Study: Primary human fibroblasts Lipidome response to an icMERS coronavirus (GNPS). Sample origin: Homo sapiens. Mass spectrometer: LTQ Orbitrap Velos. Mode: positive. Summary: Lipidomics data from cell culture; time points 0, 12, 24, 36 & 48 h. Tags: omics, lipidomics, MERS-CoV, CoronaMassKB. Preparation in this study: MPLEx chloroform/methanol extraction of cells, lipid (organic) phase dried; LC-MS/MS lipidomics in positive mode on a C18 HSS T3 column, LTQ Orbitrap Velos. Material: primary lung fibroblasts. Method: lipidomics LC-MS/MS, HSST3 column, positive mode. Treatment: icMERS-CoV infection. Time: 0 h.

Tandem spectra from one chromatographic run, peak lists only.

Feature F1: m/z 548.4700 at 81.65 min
306.2061 ; intensité 99
418.2757 ; intensité 124
471.3555 ; intensité 264
474.4858 ; intensité 100
475.4755 ; intensité 851
488.5275 ; intensité 168
489.5601 ; intensité 178
490.5262 ; intensité 142
491.5018 ; intensité 100
512.2789 ; intensité 155
529.6660 ; intensité 127
530.5139 ; intensité 918
531.4296 ; intensité 999
532.2866 ; intensité 107

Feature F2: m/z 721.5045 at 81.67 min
387.0694 ; intensité 179
595.4968 ; intensité 447
606.5769 ; intensité 224
636.0704 ; intensité 395
637.2394 ; intensité 177
660.6810 ; intensité 232
661.5450 ; intensité 417
663.4608 ; intensité 180
685.6300 ; intensité 205
686.6213 ; intensité 261
702.7513 ; intensité 251
703.6528 ; intensité 999
704.6193 ; intensité 993
705.5464 ; intensité 489

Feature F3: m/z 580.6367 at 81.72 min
268.2940 ; intensité 80
300.3254 ; intensité 46
312.3091 ; intensité 170
324.3457 ; intensité 182
495.2494 ; intensité 51
520.4823 ; intensité 94
521.3224 ; intensité 43
522.3608 ; intensité 44
562.7170 ; intensité 999
563.6541 ; intensité 701
571.7032 ; intensité 88

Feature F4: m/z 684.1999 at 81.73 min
132.1379 ; intensité 125
149.0443 ; intensité 282
221.0835 ; intensité 344
225.0421 ; intensité 257
239.0939 ; intensité 178
281.0504 ; intensité 103
285.0083 ; intensité 193
299.0607 ; intensité 151
341.0163 ; intensité 627
355.0685 ; intensité 605
359.0271 ; intensité 999
400.9831 ; intensité 100
429.0870 ; intensité 392
552.6052 ; intensité 656

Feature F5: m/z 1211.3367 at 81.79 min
915.3708 ; intensité 61
956.6201 ; intensité 50
1041.7943 ; intensité 86
1067.4739 ; intensité 35
1095.8751 ; intensité 65
1149.2227 ; intensité 45
1151.3945 ; intensité 118
1153.3245 ; intensité 37
1167.4821 ; intensité 58
1179.6619 ; intensité 35
1193.4752 ; intensité 201
1194.4004 ; intensité 36
1204.6251 ; intensité 35
1211.3197 ; intensité 999

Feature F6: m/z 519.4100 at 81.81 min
281.1777 ; intensité 117
377.4139 ; intensité 59
407.4987 ; intensité 57
431.4442 ; intensité 72
434.8948 ; intensité 74
443.3064 ; intensité 87
445.3644 ; intensité 84
461.4722 ; intensité 157
475.4229 ; intensité 72
477.3723 ; intensité 91
483.5756 ; intensité 83
501.5195 ; intensité 999
502.4050 ; intensité 261
503.2371 ; intensité 172

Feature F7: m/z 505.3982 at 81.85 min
151.1155 ; intensité 96
281.1176 ; intensité 189
282.1447 ; intensité 82
283.0353 ; intensité 221
417.2237 ; intensité 88
420.1654 ; intensité 139
431.3594 ; intensité 110
445.3689 ; intensité 242
447.3257 ; intensité 243
469.4215 ; intensité 116
486.8932 ; intensité 85
487.4999 ; intensité 999
488.3910 ; intensité 155
497.1289 ; intensité 253

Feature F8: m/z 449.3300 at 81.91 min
85.1069 ; intensité 312
99.1264 ; intensité 249
141.1081 ; intensité 474
142.1577 ; intensité 467
289.2724 ; intensité 313
290.2443 ; intensité 630
291.2633 ; intensité 786
308.2257 ; intensité 243
309.2645 ; intensité 374
389.1821 ; intensité 350
391.3778 ; intensité 166
431.4316 ; intensité 999
432.3347 ; intensité 284
433.2219 ; intensité 346

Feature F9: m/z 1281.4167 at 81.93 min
325.3238 ; intensité 274
622.0215 ; intensité 193
969.7931 ; intensité 341
1049.0396 ; intensité 189
1077.3921 ; intensité 271
1129.2335 ; intensité 245
1196.8264 ; intensité 436
1208.5724 ; intensité 433
1223.3076 ; intensité 526
1226.6359 ; intensité 317
1238.1868 ; intensité 370
1247.2856 ; intensité 320
1264.4338 ; intensité 999
1265.3011 ; intensité 402

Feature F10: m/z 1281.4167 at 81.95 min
455.3493 ; intensité 224
775.6954 ; intensité 540
971.9456 ; intensité 223
1005.0236 ; intensité 199
1023.1871 ; intensité 241
1183.6110 ; intensité 219
1193.1746 ; intensité 410
1209.8890 ; intensité 311
1238.3754 ; intensité 300
1251.3916 ; intensité 282
1261.0667 ; intensité 560
1263.3027 ; intensité 999
1264.2114 ; intensité 277
1272.8329 ; intensité 282

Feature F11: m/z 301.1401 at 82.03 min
167.1909 ; intensité 68
184.1586 ; intensité 68
188.9924 ; intensité 80
197.0200 ; intensité 72
225.2414 ; intensité 70
229.2158 ; intensité 220
230.2511 ; intensité 87
231.0216 ; intensité 87
240.2525 ; intensité 465
255.1761 ; intensité 162
259.0690 ; intensité 76
273.3276 ; intensité 113
283.2105 ; intensité 999
284.2716 ; intensité 162

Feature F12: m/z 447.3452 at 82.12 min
85.1106 ; intensité 209
99.1034 ; intensité 162
141.1282 ; intensité 675
149.0334 ; intensité 68
289.1212 ; intensité 999
307.1860 ; intensité 320
429.5119 ; intensité 35
431.2467 ; intensité 49
